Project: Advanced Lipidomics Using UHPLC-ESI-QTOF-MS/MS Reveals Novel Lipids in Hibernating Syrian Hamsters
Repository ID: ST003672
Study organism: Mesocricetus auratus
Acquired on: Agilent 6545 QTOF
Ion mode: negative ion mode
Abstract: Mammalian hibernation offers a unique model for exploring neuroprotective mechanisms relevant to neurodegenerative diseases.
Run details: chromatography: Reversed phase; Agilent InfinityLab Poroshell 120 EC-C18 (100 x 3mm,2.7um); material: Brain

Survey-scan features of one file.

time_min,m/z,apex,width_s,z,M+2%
8.99,287.9937,4.4e2,6,-,-
8.99,916.5294,4.3e2,14,-,-
9.01,815.6059,3.0e3,8,1,15
9.01,775.5482,2.9e3,9,1,15
9.01,811.5931,1.1e3,7,1,-
9.01,765.5676,9.2e2,9,1,67
9.01,726.5045,9.1e2,9,-,-
9.01,624.5041,7.8e2,6,1,-
9.01,715.5743,7.6e2,8,-,-
9.01,813.5291,7.0e2,6,-,-
9.01,101.0602,6.0e2,22,-,-
9.01,979.6112,5.7e2,10,-,-
9.01,672.5013,5.2e2,7,-,-
9.02,814.6046,1.0e3,7,-,-
9.02,1520.2065,6.9e2,6,1,-
9.02,671.5020,6.9e2,8,-,-
9.02,890.5981,6.8e2,15,1,-
9.02,810.5642,6.3e2,8,-,-
9.02,644.5021,5.8e2,8,-,-
9.02,495.4412,5.6e2,43,-,-
9.02,96.9597,5.3e2,57,-,-
9.02,728.5268,4.3e2,12,-,-
9.04,271.2272,5.4e2,48,-,-
9.04,172.9566,5.1e2,50,-,-
9.05,739.5269,5.5e2,14,-,-
9.07,1523.1718,1.7e3,8,1,41
9.08,819.5738,1.2e3,9,-,-
9.08,983.0190,7.6e2,8,-,-
9.08,772.5567,7.6e2,10,1,-
9.08,154.9469,7.3e2,57,-,-
9.08,763.5267,7.3e2,8,1,-
9.08,1605.1736,6.1e2,8,1,44
9.10,580.3952,1.3e3,51,-,-
9.10,796.5535,6.4e2,11,-,-
9.10,769.5348,5.6e2,13,-,-
9.10,834.4554,4.6e2,12,-,-
9.11,1526.1354,2.2e3,9,1,48
9.11,817.5737,7.7e2,13,-,-
9.11,832.5327,5.0e2,13,-,-
9.11,830.5272,4.5e2,12,-,-
9.13,838.5592,1.7e3,13,1,-
9.13,900.5742,1.2e3,10,1,-
9.13,1608.1375,1.2e3,8,1,47
9.13,718.5380,6.7e2,13,-,-
9.13,811.4699,5.3e2,13,-,-
9.13,174.9530,5.0e2,31,-,-
9.13,65.0016,4.7e2,8,-,-
9.13,899.5760,4.3e2,11,-,-
9.14,729.4684,1.3e3,13,1,-
9.14,850.5340,6.7e2,15,-,-
9.14,890.5572,5.5e2,11,-,-
9.14,972.5582,4.3e2,10,-,-
9.16,639.5663,4.9e2,19,-,-
9.16,508.3558,4.8e2,41,-,-
9.18,1038.5840,2.9e3,14,1,19
9.18,768.5313,1.2e3,16,-,-
9.18,242.1756,5.2e2,25,-,-
9.19,833.4527,1.1e3,14,-,-
9.19,896.5594,9.5e2,15,1,-
9.19,877.5517,7.7e2,17,-,-
9.19,828.6197,6.7e2,11,-,-
9.19,687.5443,6.4e2,9,1,-
9.19,287.9936,4.9e2,6,-,-
9.19,804.5738,4.7e2,21,1,-
9.19,978.5631,4.7e2,16,-,-
9.21,768.5983,1.9e3,10,1,18
9.21,1120.5856,8.3e2,17,1,-
9.21,521.2742,5.5e2,11,-,-
9.21,915.4557,5.4e2,14,-,-
9.21,831.5920,5.0e2,6,-,-
9.21,157.1225,4.7e2,21,-,-
9.22,810.5260,3.3e3,11,1,23
9.22,840.6079,1.3e3,7,1,-
9.22,888.6227,1.2e3,8,1,24
9.22,673.5165,1.2e3,12,-,-
9.22,111.0040,1.1e3,16,-,-
9.22,893.5323,6.5e2,10,-,-
9.22,974.5327,5.9e2,11,-,-
9.22,89.0241,5.8e2,14,-,-
9.22,79.9648,5.7e2,8,-,-
9.22,199.1695,5.4e2,34,-,-
9.22,187.0968,5.3e2,18,-,-
9.22,470.2792,5.2e2,14,-,-
9.22,147.0043,5.1e2,8,-,-
9.22,347.0109,5.1e2,7,-,-
9.22,305.0228,4.8e2,10,-,-
9.22,628.5507,4.8e2,7,-,-
9.24,697.5168,2.8e3,11,1,15
9.24,152.9917,1.6e3,10,-,-
9.24,740.5233,8.2e2,29,-,-
9.24,117.0186,5.8e2,16,-,-
9.24,453.3943,4.6e2,11,-,-
9.26,151.9951,1.1e3,10,-,-
9.26,974.6084,5.2e2,8,1,-
9.26,523.3304,4.6e2,7,-,-
9.27,840.5822,2.1e3,8,1,-
9.27,892.5290,1.3e3,11,-,-
9.27,213.0583,7.5e2,6,-,-
9.27,674.5198,6.2e2,12,-,-
9.27,724.5267,5.4e2,11,-,-
